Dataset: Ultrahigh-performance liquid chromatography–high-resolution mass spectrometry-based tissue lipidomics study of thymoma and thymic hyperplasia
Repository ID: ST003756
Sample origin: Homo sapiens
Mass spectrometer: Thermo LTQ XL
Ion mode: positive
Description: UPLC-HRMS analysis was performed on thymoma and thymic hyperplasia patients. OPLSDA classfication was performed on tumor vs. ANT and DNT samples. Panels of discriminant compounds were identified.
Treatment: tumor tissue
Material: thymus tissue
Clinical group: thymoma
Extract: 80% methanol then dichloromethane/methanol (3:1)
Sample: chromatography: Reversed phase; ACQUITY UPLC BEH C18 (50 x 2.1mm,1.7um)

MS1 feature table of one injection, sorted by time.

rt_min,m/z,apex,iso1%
9.57,772.591,1.4e4,-
9.57,816.590,1.4e4,-
9.59,801.618,8.8e4,-
9.59,786.677,1.9e4,-
9.59,604.509,1.6e4,-
9.60,605.518,3.6e4,45
9.60,721.618,2.3e4,70
9.60,796.587,2.3e4,-
9.60,847.639,1.9e4,-
9.60,618.444,1.4e4,-
9.62,686.571,2.8e4,48
9.62,429.477,2.6e4,-
9.62,605.524,2.4e4,54
9.62,866.589,2.0e4,-
9.62,784.620,1.5e4,-
9.62,724.604,1.4e4,-
9.63,746.630,8.7e4,-
9.63,198.230,5.1e4,-
9.63,769.606,1.6e4,-
9.65,746.652,5.6e4,44
9.65,747.575,4.6e4,-
9.65,742.574,3.0e4,-
9.65,768.529,2.5e4,-
9.65,786.650,2.2e4,-
9.65,603.494,1.9e4,-
9.65,605.494,1.3e4,-
9.66,746.640,1.2e5,45
9.66,824.614,1.2e5,50
9.66,817.576,5.4e4,27
9.66,720.561,5.3e4,39
9.66,720.622,5.3e4,47
9.66,746.526,3.4e4,-
9.66,797.646,3.3e4,-
9.66,746.685,3.2e4,50
9.66,720.648,2.8e4,38
9.66,750.616,2.7e4,-
9.66,846.635,2.6e4,-
9.66,753.580,2.3e4,-
9.66,721.565,2.3e4,-
9.66,627.516,2.0e4,-
9.66,746.729,2.0e4,-
9.66,720.514,1.9e4,-
9.66,746.490,1.7e4,-
9.66,180.150,1.5e4,-
9.66,744.530,1.4e4,-
9.66,742.539,1.3e4,-
9.66,798.600,1.3e4,-
9.68,746.549,6.2e4,-
9.68,746.664,5.8e4,45
9.68,746.538,4.5e4,47
9.68,720.544,3.1e4,34
9.68,746.515,2.9e4,-
9.68,186.654,2.7e4,-
9.68,746.706,2.7e4,-
9.68,838.653,2.4e4,-
9.68,603.503,2.1e4,-
9.68,746.505,2.1e4,-
9.68,787.573,2.0e4,-
9.68,636.547,1.6e4,-
9.68,768.618,1.4e4,-
9.71,200.095,3.4e4,-
9.71,628.503,1.6e4,39
9.72,720.568,3.8e4,-
9.72,813.547,3.7e4,-
9.72,966.350,1.6e4,-
9.72,186.905,1.3e4,-
9.72,747.520,1.3e4,-
9.73,746.631,9.8e4,45
9.73,816.573,8.9e4,-
9.73,746.694,2.7e4,-
9.73,760.656,1.6e4,-
9.75,760.610,3.7e4,-
9.76,798.648,2.7e4,-
9.78,746.521,2.6e4,-
9.78,720.655,1.9e4,-
9.79,796.651,4.3e4,-
9.79,746.547,3.7e4,-
9.79,814.643,3.1e4,-
9.79,810.565,1.4e4,-
9.79,796.527,1.3e4,-
9.81,746.677,4.0e4,-
9.81,198.229,3.9e4,-
9.81,747.646,2.8e4,-
9.81,746.709,1.8e4,-
9.81,829.678,1.4e4,-
9.82,804.588,3.2e4,48
9.82,200.098,2.9e4,-
9.82,818.601,2.6e4,-
9.82,584.524,2.1e4,44
9.82,199.158,1.6e4,-
9.84,114.066,1.7e4,-
9.85,796.658,5.0e4,-
9.85,842.591,1.9e4,-
9.87,799.630,1.2e5,-
9.87,764.559,3.3e4,47
9.87,796.680,1.7e4,-
9.87,786.554,1.5e4,-
9.87,760.539,1.4e4,-
9.88,796.554,2.4e4,-
9.88,744.608,1.9e4,-
9.90,796.595,6.5e4,57
9.90,812.594,6.4e4,-
9.90,760.610,5.3e4,-
9.90,812.649,5.0e4,-
9.90,198.224,3.7e4,-
9.90,760.622,3.4e4,39
9.90,804.574,2.4e4,57
9.90,822.658,1.9e4,-
9.90,761.562,1.5e4,-
9.91,780.591,4.2e4,57
9.91,796.673,2.5e4,49
9.91,796.507,1.4e4,-
9.91,760.634,1.3e4,-
9.93,200.097,2.8e4,-
9.93,906.608,2.3e4,68
9.93,747.561,1.9e4,-
9.93,745.620,1.4e4,-
9.93,605.515,1.4e4,-
9.94,813.596,3.2e4,-
9.94,797.657,2.4e4,-
9.94,734.551,1.7e4,-
9.94,821.585,1.7e4,-
9.94,811.631,1.5e4,-
9.96,816.556,1.4e4,-
9.97,775.623,2.6e4,-
9.99,812.660,4.3e4,46
9.99,786.572,3.0e4,-
9.99,812.568,2.6e4,-
9.99,812.675,1.7e4,-
9.99,810.631,1.6e4,-
9.99,384.335,1.5e4,-
9.99,760.541,1.5e4,-
9.99,810.646,1.4e4,-
9.99,808.620,1.2e4,66
10.00,760.557,3.4e4,47
10.00,797.575,1.5e4,-
10.00,768.528,1.4e4,-
10.02,814.643,2.4e4,-
10.03,676.527,2.9e4,31
10.03,760.629,2.3e4,41
10.05,820.582,4.2e4,-
10.05,200.098,2.5e4,-
10.05,872.650,2.5e4,58
10.05,882.604,2.4e4,57
10.06,746.568,6.4e4,-
10.06,827.660,2.0e4,-
10.06,653.525,1.3e4,-
10.08,200.101,2.7e4,-
10.08,603.508,1.8e4,-
10.08,827.633,1.7e4,34
10.09,732.590,4.9e4,37
10.09,687.575,1.4e4,-
10.11,802.621,2.6e4,-
10.12,796.589,4.9e4,52
10.12,790.579,1.7e4,-
10.12,629.515,1.7e4,-
10.14,630.519,1.7e4,-
10.15,752.469,1.8e4,49
10.15,842.642,1.4e4,-
10.17,772.641,2.4e4,-
10.17,753.500,2.1e4,-
10.17,752.668,1.6e4,-
10.18,752.523,6.6e4,56
10.18,753.598,4.7e4,25
10.18,753.526,3.5e4,-
10.18,752.480,2.1e4,-
10.18,747.582,1.5e4,-
10.18,839.595,1.5e4,-
10.18,209.661,1.3e4,-
10.20,770.548,2.2e4,45
10.20,188.142,2.1e4,-
10.20,734.545,2.1e4,-
10.20,786.633,1.8e4,-
10.21,838.662,4.1e4,-
10.21,838.572,2.8e4,51
10.21,753.624,1.6e4,-
10.23,866.652,3.6e4,-
10.24,752.531,8.4e4,-
10.24,812.660,1.9e4,-
10.24,752.693,1.3e4,-
10.26,774.540,3.2e4,66
10.26,629.515,2.0e4,-
10.27,752.501,3.4e4,-
10.27,752.644,2.5e4,48
10.27,860.612,1.9e4,-
10.27,786.575,1.6e4,-
10.27,797.599,1.5e4,-
10.27,868.525,1.3e4,-
10.27,712.587,1.3e4,-
10.29,746.642,2.9e4,-
10.29,200.100,2.9e4,-
10.29,629.526,2.3e4,-
10.29,767.577,1.9e4,-
10.30,732.555,6.5e4,39
10.30,429.519,1.8e4,-
10.34,766.573,4.1e4,-
10.34,752.597,3.7e4,-
10.34,200.103,2.3e4,-
10.34,638.573,2.1e4,-
10.36,762.613,2.4e4,-
10.36,760.555,2.2e4,-
10.37,631.469,9.9e4,30
10.37,198.227,3.3e4,-
10.37,384.337,1.9e4,-
10.37,775.624,1.9e4,-
10.37,796.664,1.5e4,58
10.37,787.632,1.3e4,-
10.39,615.495,7.9e4,34
10.39,773.643,1.9e4,-
10.40,842.577,1.7e4,-
10.40,358.368,1.4e4,-
10.42,821.624,3.6e4,-
10.42,703.575,1.5e4,-
10.43,890.661,3.1e4,-
10.43,813.545,2.8e4,-
10.43,810.631,2.6e4,-
10.43,838.574,2.2e4,-
10.43,876.673,1.6e4,-
10.43,761.619,1.4e4,-
10.45,407.332,1.7e4,-
10.47,804.588,3.6e4,59
10.47,422.302,2.6e4,-
10.47,122.096,1.3e4,-
10.48,657.485,1.3e5,27
10.48,641.511,8.0e4,35
10.48,875.670,4.7e4,-
10.48,228.196,2.1e4,-
10.50,338.342,7.2e4,-
10.50,174.160,3.2e4,-
10.50,752.596,2.8e4,-
10.50,746.559,1.9e4,-
10.50,767.686,1.4e4,-
10.51,664.587,4.5e4,42
10.51,384.360,1.3e4,-
10.53,406.329,8.2e4,-
10.53,103.111,4.0e4,-
10.54,874.666,8.5e4,-
10.54,734.604,7.1e4,39
10.54,382.331,2.6e4,-
10.54,760.555,1.8e4,-
10.54,412.378,1.5e4,-
10.56,184.073,2.9e4,-
10.57,752.584,3.4e4,-
10.57,732.590,2.9e4,-
10.59,704.560,5.0e4,43
10.59,116.143,1.8e4,-
10.59,789.688,1.6e4,-
10.62,752.595,2.5e4,-
10.63,798.636,7.1e4,-
10.65,566.550,7.5e4,38
10.65,762.560,4.8e4,-
10.65,756.583,1.7e4,-
10.65,338.332,1.4e4,-
10.66,780.592,5.7e4,54
10.66,338.329,1.5e4,-
10.66,788.802,1.5e4,-
10.68,762.521,2.2e4,-
10.69,788.659,1.3e5,-
10.69,762.568,9.2e4,45
10.69,762.632,9.2e4,41
10.69,762.643,7.9e4,23
10.69,755.580,7.6e4,-
10.69,762.539,4.2e4,33
10.69,762.658,4.1e4,45
10.69,198.230,3.8e4,-
10.69,762.670,3.7e4,-
10.69,790.589,2.0e4,-
10.69,763.561,1.7e4,-
10.69,762.487,1.7e4,-
10.71,788.506,2.6e4,-
10.72,796.638,3.1e4,-
10.74,788.414,2.1e4,-
10.74,190.653,2.1e4,-
10.74,789.493,1.8e4,-
10.74,782.597,1.2e4,-
10.75,763.635,4.1e4,-
10.75,800.554,2.1e4,-
10.75,758.605,1.6e4,-
10.75,789.472,1.5e4,-
10.75,763.541,1.5e4,-
10.75,792.643,1.4e4,-
10.77,762.577,1.1e5,50
10.77,826.630,2.9e4,-
10.77,762.698,2.2e4,-
10.78,762.548,3.5e4,-
10.78,788.752,3.2e4,-
10.78,200.096,2.7e4,-
10.80,788.664,8.9e4,51
10.80,766.575,7.2e4,53
10.80,842.590,2.2e4,-
10.80,746.560,1.3e4,-
10.81,763.643,2.0e4,-
10.81,429.511,1.9e4,-
10.81,763.670,1.5e4,-
10.81,200.102,1.5e4,-
10.81,792.579,1.4e4,-
10.81,629.524,1.4e4,-
10.82,788.545,9.5e4,45
10.82,788.702,5.5e4,-
10.82,788.519,4.6e4,-
10.82,788.450,2.9e4,95
10.82,788.441,2.6e4,-
10.82,788.803,2.3e4,65
10.82,804.573,2.0e4,-
10.82,762.705,1.5e4,-
10.82,762.510,1.4e4,-
10.84,788.429,2.5e4,110
10.84,789.753,1.5e4,-
10.85,789.583,8.8e4,-
10.85,788.668,8.1e4,-
10.85,761.645,6.8e4,-
10.85,788.488,3.3e4,-
10.85,788.383,2.3e4,199
10.85,788.846,2.1e4,62
10.85,788.320,1.4e4,-
10.85,843.593,1.3e4,-
10.87,814.657,2.8e4,-
10.87,789.720,2.6e4,-
10.87,789.503,1.9e4,71
10.87,788.864,1.6e4,-
10.88,792.625,4.9e4,-
10.88,789.462,1.7e4,-
10.88,788.879,1.6e4,-
10.88,966.390,1.5e4,-
10.88,655.551,1.5e4,-
10.90,789.555,4.6e4,-
10.90,197.157,4.4e4,-
10.90,791.643,3.8e4,-
10.90,798.608,2.5e4,-
10.90,788.396,2.1e4,66
10.90,788.348,1.9e4,134
10.90,814.692,1.8e4,-
10.90,788.291,1.4e4,-
10.91,826.570,3.6e4,-
10.91,822.598,3.4e4,69
10.91,197.407,2.1e4,-
10.91,788.920,1.8e4,-
10.91,788.300,1.7e4,-
10.91,1171.956,1.6e4,-
10.93,789.702,2.9e4,34
10.93,788.338,1.6e4,121
10.93,867.655,1.5e4,-
10.93,788.958,1.2e4,88
10.94,788.741,4.7e4,44
10.94,813.694,3.1e4,-
10.94,752.589,2.8e4,-
10.94,810.619,2.7e4,-
10.94,838.654,2.1e4,-
10.94,789.774,1.7e4,-
10.94,815.661,1.7e4,-
10.94,830.604,1.6e4,-
10.94,752.597,1.4e4,-
10.94,789.480,1.3e4,-
10.94,788.257,1.3e4,-
10.96,788.675,1.0e5,50
10.96,788.497,4.1e4,-
10.96,760.620,3.5e4,-
10.96,788.467,3.1e4,-
10.96,789.736,2.3e4,-
10.96,788.945,1.9e4,70
10.96,592.565,1.5e4,-
10.96,799.654,1.5e4,-
10.97,788.554,7.0e4,-
10.97,788.527,4.9e4,-
10.97,200.094,2.4e4,-
10.97,796.549,1.9e4,-
10.97,638.561,1.9e4,-
10.97,788.355,1.5e4,-
10.97,197.282,1.3e4,-
10.99,789.650,1.3e5,22
10.99,788.572,1.2e5,48
10.99,788.690,9.5e4,49
10.99,811.699,4.0e4,58
10.99,811.710,3.5e4,50
10.99,735.609,3.0e4,-
10.99,200.098,2.8e4,-
10.99,789.728,2.7e4,-
10.99,1172.958,1.5e4,-
10.99,811.747,1.5e4,-
10.99,788.270,1.5e4,-
11.00,788.565,8.1e4,72
11.00,788.713,4.2e4,-
11.00,833.648,1.4e4,-
11.00,655.539,1.3e4,-
11.02,200.097,2.9e4,-
11.02,788.750,2.7e4,-
11.02,798.608,2.2e4,-
11.02,788.884,1.5e4,55
11.03,198.228,3.6e4,-
11.03,798.654,2.4e4,-
11.05,789.564,3.4e4,-
11.05,970.717,1.8e4,72
11.05,788.369,1.3e4,-
11.05,788.852,1.3e4,-
11.06,618.581,2.8e4,36
11.08,734.605,6.9e4,-
11.08,716.559,1.6e4,-
11.09,788.572,8.8e4,-
11.09,788.676,6.2e4,-
11.09,788.689,4.7e4,-
